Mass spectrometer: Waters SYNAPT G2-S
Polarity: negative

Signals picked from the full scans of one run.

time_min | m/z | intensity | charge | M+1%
6.54 | 407.280 | 1.9e3 | - | -
6.54 | 313.072 | 1.7e3 | - | -
6.54 | 369.123 | 1.6e3 | - | -
6.54 | 517.318 | 1.6e3 | - | -
6.54 | 397.148 | 1.2e3 | - | -
6.54 | 349.202 | 1.2e3 | - | -
6.54 | 437.181 | 1.1e3 | - | -
6.54 | 393.030 | 1.0e3 | - | -
6.54 | 201.113 | 8.8e2 | - | -
6.54 | 417.214 | 8.4e2 | - | -
6.54 | 498.081 | 7.9e2 | - | -
6.54 | 271.061 | 5.8e2 | - | -
6.54 | 281.176 | 4.6e2 | - | -
6.54 | 247.009 | 4.4e2 | - | -
6.54 | 319.029 | 3.8e2 | - | -
6.54 | 397.186 | 3.7e2 | - | -
6.54 | 411.076 | 3.4e2 | - | -
6.54 | 386.191 | 3.2e2 | - | -
6.56 | 955.457 | 4.5e3 | 1 | 53
6.56 | 270.171 | 2.8e3 | - | -
6.56 | 299.056 | 2.2e3 | - | -
6.56 | 281.140 | 1.6e3 | 1 | 15
6.56 | 500.227 | 1.3e3 | - | -
6.56 | 370.984 | 1.2e3 | - | -
6.56 | 181.123 | 9.2e2 | - | -
6.56 | 300.058 | 9.2e2 | - | -
6.56 | 371.208 | 8.3e2 | - | -
6.56 | 445.211 | 6.3e2 | - | -
6.56 | 373.188 | 4.7e2 | - | -
6.56 | 237.150 | 3.7e2 | - | -
6.56 | 390.197 | 3.2e2 | - | -
6.56 | 407.171 | 2.9e2 | - | -
6.58 | 356.154 | 3.0e3 | 1 | 25
6.58 | 215.128 | 2.4e3 | - | -
6.58 | 403.234 | 2.0e3 | - | -
6.58 | 499.176 | 5.5e2 | - | -
6.58 | 320.100 | 5.4e2 | - | -
6.58 | 343.213 | 4.9e2 | - | -
6.58 | 333.151 | 4.2e2 | - | -
6.58 | 294.171 | 3.0e2 | - | -
